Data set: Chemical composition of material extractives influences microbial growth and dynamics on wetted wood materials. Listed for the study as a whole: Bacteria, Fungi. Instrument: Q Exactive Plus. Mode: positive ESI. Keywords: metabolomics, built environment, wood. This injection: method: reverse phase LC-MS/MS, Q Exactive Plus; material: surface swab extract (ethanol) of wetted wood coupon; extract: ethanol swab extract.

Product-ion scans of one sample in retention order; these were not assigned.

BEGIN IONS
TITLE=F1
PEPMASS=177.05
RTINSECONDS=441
55.9347 6
96.9609 28
113.9637 7
114.9715 7
117.9346 12
118.0318 7
128.9507 29
135.9453 9
149.0232 100
158.9612 6
END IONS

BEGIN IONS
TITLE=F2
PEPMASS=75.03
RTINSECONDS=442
56.9650 100
58.0286 64
62.9897 59
71.5448 70
END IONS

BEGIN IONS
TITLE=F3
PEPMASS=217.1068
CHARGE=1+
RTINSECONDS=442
55.0543 5
69.0698 11
83.0490 23
101.0596 11
111.0439 50
155.0701 100
156.0735 7
173.0806 89
199.0967 7
217.1065 54
END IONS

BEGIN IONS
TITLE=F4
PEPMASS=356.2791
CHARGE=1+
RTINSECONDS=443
118.0774 19
159.0807 3
160.1250 3
161.0959 100
175.1114 3
176.1194 34
177.0909 36
249.1846 88
249.2088 4
250.1878 8
END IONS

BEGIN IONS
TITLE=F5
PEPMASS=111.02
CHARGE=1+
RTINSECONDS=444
56.9650 94
61.0074 86
70.0126 96
72.9370 19
78.9989 71
79.0177 35
79.9965 28
88.0041 100
89.0018 35
98.9611 22
END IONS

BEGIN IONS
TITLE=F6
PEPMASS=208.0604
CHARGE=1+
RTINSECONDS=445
59.0493 22
69.0334 3
73.0647 29
84.9596 100
95.0856 2
101.0597 2
110.0237 7
125.9862 19
149.0600 2
208.0600 53
END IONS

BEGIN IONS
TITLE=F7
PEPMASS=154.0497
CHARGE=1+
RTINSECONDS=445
72.9370 24
93.0697 3
95.0855 4
109.1011 6
112.9660 3
113.9635 65
127.9790 3
136.0391 100
137.0426 7
154.0496 36
END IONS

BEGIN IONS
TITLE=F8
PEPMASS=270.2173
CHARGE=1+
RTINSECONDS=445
66.9121 4
136.8697 6
183.1859 21
211.1805 24
224.0553 20
242.2221 100
242.9988 48
270.2172 32
END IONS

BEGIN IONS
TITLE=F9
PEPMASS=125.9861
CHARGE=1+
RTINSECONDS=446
67.0541 18
67.9347 27
79.0540 26
81.0697 72
84.9596 100
85.9452 24
89.9397 10
108.9613 16
109.0648 16
109.1010 27
END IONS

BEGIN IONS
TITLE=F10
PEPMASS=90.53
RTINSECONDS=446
56.9650 100
61.0074 7
61.0284 2
65.0387 17
70.0125 13
70.9802 2
72.0806 12
72.9371 8
79.0178 2
END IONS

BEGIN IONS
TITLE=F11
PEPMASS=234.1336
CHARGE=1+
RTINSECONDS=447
83.0489 6
100.1120 7
101.0595 6
111.0439 23
155.0702 41
173.0807 56
189.0201 12
199.0963 10
217.1068 100
218.1097 9
END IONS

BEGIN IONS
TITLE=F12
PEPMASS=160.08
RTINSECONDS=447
72.9370 17
74.0419 17
75.0260 62
92.0525 48
97.9687 22
113.9635 100
118.0317 89
133.0646 19
136.0423 16
141.9585 12
END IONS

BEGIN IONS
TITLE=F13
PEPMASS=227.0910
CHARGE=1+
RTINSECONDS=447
55.9347 17
96.9608 30
99.9687 16
128.9505 37
135.9449 16
140.0464 19
145.9295 89
155.0699 20
163.9398 100
181.0497 32
END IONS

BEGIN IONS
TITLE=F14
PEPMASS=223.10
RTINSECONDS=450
69.0335 33
95.0490 8
126.0184 29
129.1384 9
149.0231 100
177.0542 13
178.0490 7
179.0335 15
196.0600 8
207.0285 12
END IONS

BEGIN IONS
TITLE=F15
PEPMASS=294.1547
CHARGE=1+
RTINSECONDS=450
97.8815 2
111.0077 2
115.0385 21
129.0181 23
133.0493 4
139.0024 3
157.0492 100
158.0533 3
171.1377 3
185.0433 2
END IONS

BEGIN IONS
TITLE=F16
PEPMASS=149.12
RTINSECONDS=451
59.0493 55
73.0647 100
89.9398 17
93.0333 5
104.0085 15
105.0331 9
121.0283 44
122.0189 11
130.9661 27
132.0033 36
END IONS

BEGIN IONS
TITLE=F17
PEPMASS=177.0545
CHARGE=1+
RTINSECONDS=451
55.9346 6
75.0260 6
96.9608 26
113.9634 6
114.9713 7
117.9346 12
118.0317 8
128.9505 24
135.9451 9
149.0231 100
END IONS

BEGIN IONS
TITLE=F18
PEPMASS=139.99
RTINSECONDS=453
56.9650 64
57.9349 16
67.9348 16
81.0698 25
83.0489 18
95.0854 59
98.9612 100
108.9610 34
116.9718 41
126.9724 50
END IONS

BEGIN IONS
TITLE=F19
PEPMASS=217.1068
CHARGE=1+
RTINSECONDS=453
69.0699 11
83.0490 23
89.0593 6
101.0596 10
111.0438 55
155.0700 100
156.0735 6
173.0806 82
199.0959 10
217.1063 57
END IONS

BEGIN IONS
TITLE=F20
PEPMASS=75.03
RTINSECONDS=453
56.9652 100
61.6228 99
64.0873 85
END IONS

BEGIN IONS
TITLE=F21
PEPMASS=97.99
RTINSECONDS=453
56.0495 6
56.9650 100
71.0490 27
72.9370 99
77.9986 49
79.0541 23
81.0696 49
82.9963 8
87.0038 45
90.9475 41
END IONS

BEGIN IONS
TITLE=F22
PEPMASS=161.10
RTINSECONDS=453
74.0419 16
75.0260 76
84.9596 71
92.0524 60
99.9689 16
113.9635 30
117.0695 13
118.0317 100
133.0645 51
136.0421 19
END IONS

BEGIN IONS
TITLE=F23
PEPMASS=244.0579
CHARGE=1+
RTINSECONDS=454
84.9594 4
89.9395 7
96.9608 9
112.9557 6
114.9717 9
128.9508 14
130.9664 47
136.1421 4
214.0113 5
244.0578 100
END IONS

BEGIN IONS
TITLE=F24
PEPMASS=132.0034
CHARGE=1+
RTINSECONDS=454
72.9370 100
73.0648 16
75.0259 33
78.9988 38
79.9965 16
88.0041 52
89.0018 20
113.9636 74
115.9640 86
117.9593 37
END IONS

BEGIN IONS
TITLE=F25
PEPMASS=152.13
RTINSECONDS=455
73.0647 100
74.0680 5
89.0595 54
93.0697 6
107.0853 8
111.0440 4
111.9682 8
117.0908 17
125.0599 6
135.1013 39
END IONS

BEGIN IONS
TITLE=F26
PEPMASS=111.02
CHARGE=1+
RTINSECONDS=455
56.9650 81
61.0074 80
70.0125 100
72.9371 19
78.9988 52
79.0177 35
79.9965 20
88.0041 74
89.0018 31
98.9615 15
END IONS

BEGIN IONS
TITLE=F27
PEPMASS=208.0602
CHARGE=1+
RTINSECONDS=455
59.0493 11
69.0335 12
73.0647 15
84.9595 38
100.0387 3
110.0235 12
125.9862 9
126.0181 4
144.0291 4
208.0600 100
END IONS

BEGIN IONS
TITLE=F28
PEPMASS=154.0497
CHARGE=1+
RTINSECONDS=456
67.0542 6
72.9370 44
95.0853 8
109.1009 10
113.9635 100
117.9343 8
135.9451 6
136.0391 97
137.0428 6
154.0495 35
END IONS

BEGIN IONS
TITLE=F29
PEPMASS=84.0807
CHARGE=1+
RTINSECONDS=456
55.0545 50
56.0494 44
56.9647 41
67.0164 52
67.0543 46
84.0806 100
END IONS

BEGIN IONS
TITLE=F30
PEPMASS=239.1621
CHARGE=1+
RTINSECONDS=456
59.0492 31
91.0539 8
92.9931 4
103.0753 5
105.0333 100
114.9559 4
163.0750 73
196.0602 5
222.0757 64
237.0860 4
END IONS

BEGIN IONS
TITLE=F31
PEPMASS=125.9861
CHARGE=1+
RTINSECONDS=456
67.0540 23
67.9347 24
79.0539 24
81.0697 59
84.9373 7
84.9595 100
85.9451 19
89.9396 16
109.0647 15
109.1010 31
END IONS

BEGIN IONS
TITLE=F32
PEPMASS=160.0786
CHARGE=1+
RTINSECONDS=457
72.9370 17
74.0420 14
75.0260 62
92.0525 49
97.9687 22
113.9636 100
118.0317 95
133.0648 19
136.0422 16
141.9586 11
END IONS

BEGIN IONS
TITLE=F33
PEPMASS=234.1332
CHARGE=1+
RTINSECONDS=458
83.0489 6
100.1119 6
101.0594 6
111.0439 23
155.0700 42
173.0806 57
189.0204 9
199.0967 7
217.1067 100
218.1103 8
END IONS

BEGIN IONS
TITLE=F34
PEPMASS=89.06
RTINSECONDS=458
56.9649 82
61.0283 73
70.0649 100
72.0442 95
72.0807 27
89.0596 16
END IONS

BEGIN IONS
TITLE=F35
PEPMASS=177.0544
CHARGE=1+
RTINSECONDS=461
55.9346 7
75.0260 7
96.9608 27
114.9714 7
117.9346 13
118.0316 8
128.9505 25
135.9450 8
149.0231 100
150.0265 7
END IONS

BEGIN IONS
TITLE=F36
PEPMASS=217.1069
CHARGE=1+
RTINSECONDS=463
69.0699 11
83.0490 23
101.0595 12
111.0438 48
111.1164 7
155.0699 100
156.0737 6
173.0806 84
199.0961 7
217.1064 60
END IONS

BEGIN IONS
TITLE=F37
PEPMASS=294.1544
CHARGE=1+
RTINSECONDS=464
84.0068 2
87.0074 3
88.0755 2
115.0388 30
129.0179 19
133.0496 4
157.0493 100
158.0525 7
173.0090 2
173.0239 2
END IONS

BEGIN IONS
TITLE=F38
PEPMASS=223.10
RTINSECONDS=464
69.0335 4
95.0490 6
97.9684 3
113.9635 5
126.0183 3
129.1385 8
141.9584 7
149.0231 100
150.0267 5
177.0544 14
END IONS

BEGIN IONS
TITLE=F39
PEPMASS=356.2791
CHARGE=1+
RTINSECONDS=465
118.0775 17
159.0801 4
159.1172 3
161.0958 100
162.1000 4
175.1118 6
176.1193 31
177.0906 47
249.1846 82
250.1890 10
END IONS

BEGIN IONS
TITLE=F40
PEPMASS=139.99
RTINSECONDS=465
56.9650 67
67.9348 15
81.0698 28
83.0489 19
93.0695 21
95.0853 61
98.9611 100
108.9613 39
116.9718 39
126.9724 51
END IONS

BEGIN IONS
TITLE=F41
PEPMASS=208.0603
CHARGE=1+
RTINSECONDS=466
59.0493 2
69.0334 11
73.0647 3
84.9595 13
100.0391 3
110.0235 11
125.9861 4
126.0184 6
144.0289 3
208.0600 100
END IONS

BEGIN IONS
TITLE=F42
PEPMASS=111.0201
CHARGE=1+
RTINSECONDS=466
56.9650 84
61.0075 95
69.0698 19
70.0126 100
72.9370 18
78.9989 60
79.0178 38
79.9966 21
88.0041 85
89.0017 28
END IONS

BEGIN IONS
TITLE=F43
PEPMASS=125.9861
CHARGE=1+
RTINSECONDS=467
56.9650 10
67.9350 13
79.0541 26
81.0698 69
84.9375 10
84.9596 100
108.9614 14
109.0646 29
109.1011 35
111.0205 11
END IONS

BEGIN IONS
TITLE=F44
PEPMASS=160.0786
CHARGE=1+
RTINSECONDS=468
72.9370 9
74.0419 12
75.0259 66
92.0524 50
97.9686 16
113.9635 70
118.0316 100
133.0644 14
136.0423 15
141.9584 9
END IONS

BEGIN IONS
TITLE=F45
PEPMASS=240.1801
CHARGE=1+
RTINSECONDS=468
59.0492 24
103.0751 12
105.0332 63
106.0369 7
163.0749 49
164.0788 9
191.1929 5
200.2015 6
201.1159 5
224.0550 100
END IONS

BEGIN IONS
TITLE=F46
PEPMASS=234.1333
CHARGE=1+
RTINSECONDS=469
83.0490 6
100.1117 4
101.0596 6
111.0439 23
155.0700 35
173.0806 63
189.0202 11
199.0968 8
217.1066 100
218.1101 6
END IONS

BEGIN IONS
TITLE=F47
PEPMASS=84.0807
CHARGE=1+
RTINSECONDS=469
55.0545 77
56.0498 45
84.0807 100
END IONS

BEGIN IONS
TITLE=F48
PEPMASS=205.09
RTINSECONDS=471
55.9345 11
57.0699 12
96.9608 25
128.9506 30
135.9451 15
144.0205 11
145.9296 68
149.0232 100
153.0258 14
163.9400 51
END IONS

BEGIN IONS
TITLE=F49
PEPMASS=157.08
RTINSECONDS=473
56.9650 22
69.0699 17
74.9373 25
78.9969 15
93.0698 14
97.0646 9
106.9918 18
111.9680 11
115.9639 100
157.0834 79
END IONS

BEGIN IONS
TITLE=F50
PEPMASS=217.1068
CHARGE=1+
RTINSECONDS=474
69.0699 13
83.0490 22
101.0595 11
111.0439 48
111.1165 6
155.0700 100
156.0728 7
173.0806 75
199.0960 8
217.1064 54
END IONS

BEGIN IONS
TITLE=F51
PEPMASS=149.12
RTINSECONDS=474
59.0493 50
73.0647 100
89.9395 11
96.0328 7
104.0085 11
105.0330 11
121.0282 38
122.0191 12
130.9663 18
132.0033 28
END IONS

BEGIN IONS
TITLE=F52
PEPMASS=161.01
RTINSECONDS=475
74.0419 14
75.0260 75
84.9596 54
92.0525 57
97.9688 15
99.9690 12
113.9635 64
118.0317 100
133.0647 49
136.0424 17
END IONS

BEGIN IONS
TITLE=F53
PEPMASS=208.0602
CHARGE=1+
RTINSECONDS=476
69.0335 11
81.0332 1
84.9594 2
100.0392 3
110.0235 11
126.0185 6
144.0289 2
152.0704 2
162.0539 1
208.0602 100
END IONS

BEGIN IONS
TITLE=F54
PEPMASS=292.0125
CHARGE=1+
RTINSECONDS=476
102.9253 5
123.0439 49
139.0390 100
140.0424 11
147.0442 23
157.0836 19
165.0551 6
245.8565 5
250.1949 5
264.0176 6
END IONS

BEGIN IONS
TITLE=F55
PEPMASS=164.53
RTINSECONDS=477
82.0136 62
100.9572 60
101.9642 53
102.0369 53
105.0335 100
119.0854 84
121.1008 59
137.0964 91
142.0191 60
147.0444 76
END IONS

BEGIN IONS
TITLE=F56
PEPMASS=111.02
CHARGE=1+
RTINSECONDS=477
56.9650 94
61.0074 100
70.0125 99
77.9986 26
78.9988 79
79.0178 43
79.9964 26
88.0041 85
89.0017 33
98.9612 21
END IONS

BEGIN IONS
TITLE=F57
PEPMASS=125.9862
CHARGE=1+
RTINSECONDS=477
56.9649 11
67.9348 21
79.0541 22
81.0698 64
83.0491 11
84.9597 100
109.0285 11
109.0649 11
109.1012 26
111.0210 10
END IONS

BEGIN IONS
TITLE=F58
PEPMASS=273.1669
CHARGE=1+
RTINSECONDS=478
96.9608 12
107.9681 7
128.9513 11
158.9614 8
174.1337 7
194.9416 8
198.2158 6
273.1668 100
END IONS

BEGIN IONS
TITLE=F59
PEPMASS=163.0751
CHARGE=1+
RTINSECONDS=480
55.0544 21
57.0702 36
83.0853 8
84.9596 32
89.0596 56
105.0334 100
116.0424 9
121.0646 23
145.0645 52
163.0749 73
END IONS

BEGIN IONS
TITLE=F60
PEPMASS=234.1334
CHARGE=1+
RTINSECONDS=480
83.0489 6
100.1117 6
101.0596 5
111.0440 24
155.0702 44
173.0809 63
189.0209 10
199.0964 9
217.1070 100
218.1104 10
END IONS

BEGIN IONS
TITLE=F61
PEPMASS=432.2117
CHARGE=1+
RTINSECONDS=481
70.0649 5
72.0806 20
98.9838 26
124.0757 22
141.1023 22
173.0149 4
208.0603 100
230.0816 23
231.0643 6
368.1573 5
END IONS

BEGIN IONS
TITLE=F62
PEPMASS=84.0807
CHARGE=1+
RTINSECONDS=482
56.0495 36
61.8879 21
84.0805 100
END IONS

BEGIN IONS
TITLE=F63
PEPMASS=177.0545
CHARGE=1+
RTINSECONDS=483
55.9347 5
75.0260 6
96.9608 19
114.9715 6
117.9347 9
118.0318 7
128.9506 17
135.9453 6
149.0231 100
150.0263 7
END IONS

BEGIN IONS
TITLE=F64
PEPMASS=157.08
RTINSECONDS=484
56.9650 24
69.0699 15
74.9376 28
78.9969 14
97.0646 12
106.9919 16
111.9683 9
113.9638 9
115.9640 100
157.0835 84
END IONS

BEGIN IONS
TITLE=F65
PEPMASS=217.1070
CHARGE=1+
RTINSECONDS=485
69.0699 10
83.0491 23
101.0597 10
111.0439 49
111.1166 6
155.0701 100
173.0807 86
174.0840 6
199.0966 6
217.1065 61
END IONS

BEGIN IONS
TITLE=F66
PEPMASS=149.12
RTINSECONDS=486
59.0494 49
65.0385 5
73.0648 100
89.9398 11
104.0086 9
105.0331 9
121.0284 40
122.0191 9
130.9664 19
132.0035 26
END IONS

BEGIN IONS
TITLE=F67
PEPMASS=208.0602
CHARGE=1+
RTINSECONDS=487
59.0494 2
69.0335 11
73.0647 3
84.9596 14
100.0393 3
110.0235 9
125.9863 3
126.0184 6
144.0291 3
208.0602 100
END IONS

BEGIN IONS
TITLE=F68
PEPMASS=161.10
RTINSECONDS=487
75.0260 37
84.9596 35
87.0440 66
92.0525 31
113.9636 11
115.0389 100
118.0318 53
133.0646 23
136.0423 8
143.0701 20
END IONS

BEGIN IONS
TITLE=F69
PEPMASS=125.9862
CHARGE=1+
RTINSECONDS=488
67.9348 26
79.0541 34
81.0698 54
84.9374 13
84.9595 100
85.9453 13
108.9614 12
109.0647 13
109.1011 26
111.0203 21
END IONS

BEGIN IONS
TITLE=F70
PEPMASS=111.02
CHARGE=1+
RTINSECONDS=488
56.9650 86
61.0074 95
70.0126 100
72.9370 26
77.9987 22
78.9989 69
79.0176 37
79.9965 23
88.0041 78
89.0019 32
END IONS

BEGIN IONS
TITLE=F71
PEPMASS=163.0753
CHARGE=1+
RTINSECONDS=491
55.0543 22
57.0701 39
73.0646 7
83.0853 8
84.9597 38
89.0596 53
105.0334 100
121.0644 32
145.0645 37
163.0752 64
END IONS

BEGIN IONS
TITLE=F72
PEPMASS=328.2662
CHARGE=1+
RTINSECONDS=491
59.0849 3
75.0260 75
79.8747 4
93.0370 5
96.1203 4
98.9840 100
117.0730 15
207.8847 5
246.8651 4
286.2192 7
END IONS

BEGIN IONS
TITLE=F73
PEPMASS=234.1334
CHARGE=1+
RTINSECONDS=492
83.0489 6
100.1119 3
101.0594 3
111.0439 22
155.0700 42
173.0807 56
189.0202 11
199.0968 8
217.1067 100
218.1107 9
END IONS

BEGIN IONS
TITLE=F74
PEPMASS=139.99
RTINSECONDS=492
56.9650 63
57.9350 15
67.9349 20
81.0699 16
83.0491 20
95.0854 52
98.9611 100
108.9613 39
116.9719 34
126.9722 43
END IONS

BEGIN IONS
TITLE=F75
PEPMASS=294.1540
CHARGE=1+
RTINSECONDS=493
75.9651 2
105.0177 3
111.0076 5
115.0389 29
129.0180 24
133.0497 4
157.0493 100
158.0538 3
185.0442 3
END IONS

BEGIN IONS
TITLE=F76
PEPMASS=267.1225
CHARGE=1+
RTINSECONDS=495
98.9840 13
130.0501 18
131.0854 14
159.0803 28
187.0756 17
189.0906 11
195.1014 11
204.0778 12
213.1117 15
249.1118 100
END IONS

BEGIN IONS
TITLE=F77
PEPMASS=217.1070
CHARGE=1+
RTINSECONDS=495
55.0545 6
69.0699 11
83.0491 22
101.0595 9
111.0440 52
111.1164 6
155.0701 100
173.0807 80
199.0960 8
217.1065 58
END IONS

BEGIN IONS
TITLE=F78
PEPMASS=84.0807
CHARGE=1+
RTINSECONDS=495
56.0496 40
64.0912 37
67.9954 38
84.0807 100
END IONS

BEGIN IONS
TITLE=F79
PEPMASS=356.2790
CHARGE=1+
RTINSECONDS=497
118.0776 20
133.1007 3
159.0803 4
160.1247 4
161.0959 100
175.1120 4
176.1192 32
177.0906 42
249.1845 80
250.1879 7
END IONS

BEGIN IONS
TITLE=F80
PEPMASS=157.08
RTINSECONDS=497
56.9650 32
69.0698 13
74.9374 27
78.9970 14
93.0698 8
97.0646 10
106.9920 18
115.9639 100
139.1113 10
157.0834 77
END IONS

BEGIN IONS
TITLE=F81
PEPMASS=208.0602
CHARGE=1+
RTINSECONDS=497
59.0493 11
69.0335 10
73.0647 16
84.9596 100
110.0235 7
123.0797 2
125.9861 23
126.0184 6
144.0289 2
208.0602 90
END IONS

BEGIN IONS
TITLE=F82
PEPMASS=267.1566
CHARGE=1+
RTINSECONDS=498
98.9838 5
131.0854 5
159.0804 13
187.0748 8
189.0916 6
204.0777 5
231.1011 7
249.1118 55
250.1154 7
267.1562 100
END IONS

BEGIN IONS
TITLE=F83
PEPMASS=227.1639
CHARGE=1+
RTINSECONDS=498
96.9607 12
99.0803 13
109.1010 100
123.0802 24
127.1112 14
145.9295 34
149.1324 13
151.1115 35
163.9400 35
209.1530 15
END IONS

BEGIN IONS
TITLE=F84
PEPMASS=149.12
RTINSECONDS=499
59.0493 51
73.0647 100
89.9398 9
96.0330 7
104.0085 11
105.0331 6
121.0283 39
122.0190 8
130.9666 12
132.0034 24
END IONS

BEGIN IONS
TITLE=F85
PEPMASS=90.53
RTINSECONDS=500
56.9650 100
61.0075 8
65.0385 16
70.0124 6
70.9801 3
72.0806 21
89.0263 3
END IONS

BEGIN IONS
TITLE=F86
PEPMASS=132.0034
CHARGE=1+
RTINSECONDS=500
72.9371 47
73.0647 13
75.0261 16
78.9989 35
79.9966 23
88.0042 57
89.0019 24
113.9636 35
115.9640 100
117.9594 44
END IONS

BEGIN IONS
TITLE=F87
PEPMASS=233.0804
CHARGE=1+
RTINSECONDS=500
99.9603 3
111.0438 13
117.9709 3
155.0695 20
173.0806 36
190.7891 3
194.9409 4
199.0954 4
217.1066 67
233.0805 100
END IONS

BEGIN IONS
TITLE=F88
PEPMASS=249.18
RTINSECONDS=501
118.0775 23
131.0852 5
159.0801 13
161.0957 100
162.0989 9
176.1186 8
187.0747 10
189.0905 6
204.0781 7
231.1013 6
END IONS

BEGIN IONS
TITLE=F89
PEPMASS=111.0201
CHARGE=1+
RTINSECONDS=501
56.9651 95
61.0075 100
70.0126 99
72.9371 26
77.9988 26
78.9990 61
79.0178 43
79.9966 24
88.0042 70
89.0018 21
END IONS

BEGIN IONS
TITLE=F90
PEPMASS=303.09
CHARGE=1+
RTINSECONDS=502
164.0263 25
217.0524 15
230.0604 39
244.0517 15
249.1022 26
250.1097 100
257.0835 25
270.0533 35
285.0782 62
303.0872 48
END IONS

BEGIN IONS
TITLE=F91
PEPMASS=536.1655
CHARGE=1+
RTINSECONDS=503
73.0466 7
100.8966 7
149.0446 12
181.0492 16
195.1013 100
272.8838 8
281.0487 56
287.8382 10
299.0617 17
380.1436 10
END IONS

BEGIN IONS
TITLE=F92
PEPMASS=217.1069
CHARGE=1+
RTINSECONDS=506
69.0700 8
83.0491 25
101.0597 11
111.0440 51
155.0701 100
156.0733 5
173.0807 90
174.0837 6
199.0962 8
217.1065 60
END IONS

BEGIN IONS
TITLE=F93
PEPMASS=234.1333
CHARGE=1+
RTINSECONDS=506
83.0489 6
100.1119 6
101.0594 5
111.0440 19
155.0701 32
173.0808 53
189.0208 6
199.0965 7
217.1069 100
218.1104 7
END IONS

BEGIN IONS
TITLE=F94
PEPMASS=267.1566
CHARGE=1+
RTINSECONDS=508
98.9839 11
131.0855 2
159.0797 2
161.0960 2
177.0907 8
195.1006 8
249.1122 20
249.1365 2
254.7746 2
267.1561 100
END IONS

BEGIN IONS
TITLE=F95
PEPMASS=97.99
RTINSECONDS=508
56.0497 27
56.9651 100
71.0490 22
72.9370 99
77.9986 70
79.0541 22
81.0698 61
87.0039 65
90.9476 47
95.8661 11
END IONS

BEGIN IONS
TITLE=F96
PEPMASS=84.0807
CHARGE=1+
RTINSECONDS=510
55.0544 32
56.0497 19
67.0167 24
84.0804 100
END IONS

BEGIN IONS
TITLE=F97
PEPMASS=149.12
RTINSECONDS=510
59.0493 55
73.0647 100
89.9396 8
96.0330 9
104.0085 11
105.0327 9
121.0282 38
122.0190 9
130.9662 12
132.0034 26
END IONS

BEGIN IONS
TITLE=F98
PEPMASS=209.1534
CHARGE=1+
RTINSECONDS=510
59.0494 19
69.0335 5
84.9596 100
95.0853 4
99.0439 9
123.0805 13
125.9861 15
133.1009 11
151.1115 9
209.1535 4
END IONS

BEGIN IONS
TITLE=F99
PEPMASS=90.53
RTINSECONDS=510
56.9650 100
61.0073 7
64.0608 4
65.0386 11
70.0125 12
70.9803 6
72.0805 32
END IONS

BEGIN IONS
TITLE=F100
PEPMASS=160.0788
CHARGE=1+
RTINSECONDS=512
72.9371 14
74.0419 14
75.0260 69
92.0525 56
97.9688 12
113.9636 73
118.0317 100
133.0648 26
136.0422 17
141.9587 10
END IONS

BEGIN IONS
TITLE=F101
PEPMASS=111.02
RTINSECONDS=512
56.9650 86
61.0074 87
70.0126 100
72.9370 25
77.9986 28
78.9988 64
79.0178 42
87.0041 23
88.0042 79
89.0017 33
END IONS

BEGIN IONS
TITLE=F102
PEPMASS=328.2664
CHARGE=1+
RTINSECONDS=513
75.0260 57
93.0367 6
98.9840 100
117.0727 5
126.9753 4
136.9299 4
136.9867 4
197.0932 4
286.2216 7
293.8275 5
END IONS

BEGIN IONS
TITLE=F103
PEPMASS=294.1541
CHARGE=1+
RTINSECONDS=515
111.0077 2
115.0387 21
129.0179 20
133.0495 2
139.0019 2
157.0493 100
213.0432 7
END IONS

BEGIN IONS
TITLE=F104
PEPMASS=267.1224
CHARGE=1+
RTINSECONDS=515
98.9840 26
131.0851 7
157.0644 6
159.0804 33
177.0915 13
187.0752 13
189.0905 13
195.1013 6
231.1018 6
249.1120 100
END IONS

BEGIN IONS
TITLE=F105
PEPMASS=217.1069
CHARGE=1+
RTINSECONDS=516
55.0543 6
69.0697 9
83.0490 22
101.0595 11
111.0438 54
155.0700 100
156.0731 7
173.0806 81
199.0965 7
217.1062 59
END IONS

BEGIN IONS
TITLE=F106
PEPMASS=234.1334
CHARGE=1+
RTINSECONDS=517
91.0540 8
100.1121 7
101.0596 8
111.0438 20
155.0702 46
173.0807 65
189.0208 8
199.0963 8
217.1068 100
218.1109 7
END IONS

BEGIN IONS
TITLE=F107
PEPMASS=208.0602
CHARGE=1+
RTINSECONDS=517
57.0701 1
59.0493 9
69.0333 1
73.0647 11
84.9596 100
125.9861 21
208.0600 16
END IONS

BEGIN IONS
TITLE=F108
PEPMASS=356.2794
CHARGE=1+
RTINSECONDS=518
118.0774 18
159.0799 5
160.1246 8
161.0958 100
162.0997 7
175.1116 6
176.1193 34
177.0907 48
249.1844 92
250.1890 6
END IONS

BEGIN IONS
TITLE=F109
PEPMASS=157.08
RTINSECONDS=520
56.9650 32
69.0699 18
74.9374 25
93.0697 10
97.0646 9
106.9916 15
111.0801 9
115.9639 96
139.0748 8
157.0834 100
END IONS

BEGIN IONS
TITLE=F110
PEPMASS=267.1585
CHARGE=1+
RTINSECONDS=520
98.9842 20
131.0856 10
159.0804 17
161.0954 15
187.0751 24
195.1021 10
231.1013 9
249.1116 100
250.1151 7
267.1570 8
END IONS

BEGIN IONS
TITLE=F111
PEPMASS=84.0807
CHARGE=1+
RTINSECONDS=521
56.0497 27
84.0807 100
END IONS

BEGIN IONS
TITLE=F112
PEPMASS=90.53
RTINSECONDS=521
56.9650 100
61.0074 6
65.0385 17
70.0126 6
70.9803 5
72.0807 27
END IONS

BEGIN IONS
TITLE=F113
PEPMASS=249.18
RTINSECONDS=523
118.0776 25
133.1011 4
159.0806 6
160.1248 6
161.0957 100
162.0986 8
176.1198 10
187.0753 4
208.9443 4
231.1022 4
END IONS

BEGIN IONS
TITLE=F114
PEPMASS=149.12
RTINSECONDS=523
59.0493 49
73.0646 100
87.0276 5
96.0328 12
104.0083 5
105.0324 7
121.0280 29
130.9662 6
132.0033 18
145.0167 5
END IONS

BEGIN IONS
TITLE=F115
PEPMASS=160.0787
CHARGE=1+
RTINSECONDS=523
72.9372 18
74.0418 14
75.0260 78
92.0526 53
97.9685 19
113.9636 97
118.0318 100
133.0647 33
136.0424 16
141.9589 13
END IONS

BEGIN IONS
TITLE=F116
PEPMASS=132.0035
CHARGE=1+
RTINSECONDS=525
72.9371 27
73.0646 10
75.0259 12
78.9989 31
79.9965 17
88.0041 54
89.0018 18
113.9635 29
115.9639 100
117.9593 45
END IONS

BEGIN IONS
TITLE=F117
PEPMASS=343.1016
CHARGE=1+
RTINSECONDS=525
73.8884 4
75.0260 4
81.0334 6
105.0330 13
140.0466 7
163.0747 15
181.0490 100
281.7913 4
301.0622 5
301.1400 10
END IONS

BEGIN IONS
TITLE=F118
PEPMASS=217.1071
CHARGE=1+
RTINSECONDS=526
69.0699 10
83.0491 25
96.9608 5
101.0594 9
111.0440 52
155.0702 100
173.0809 91
174.0842 5
199.0968 10
217.1066 63
END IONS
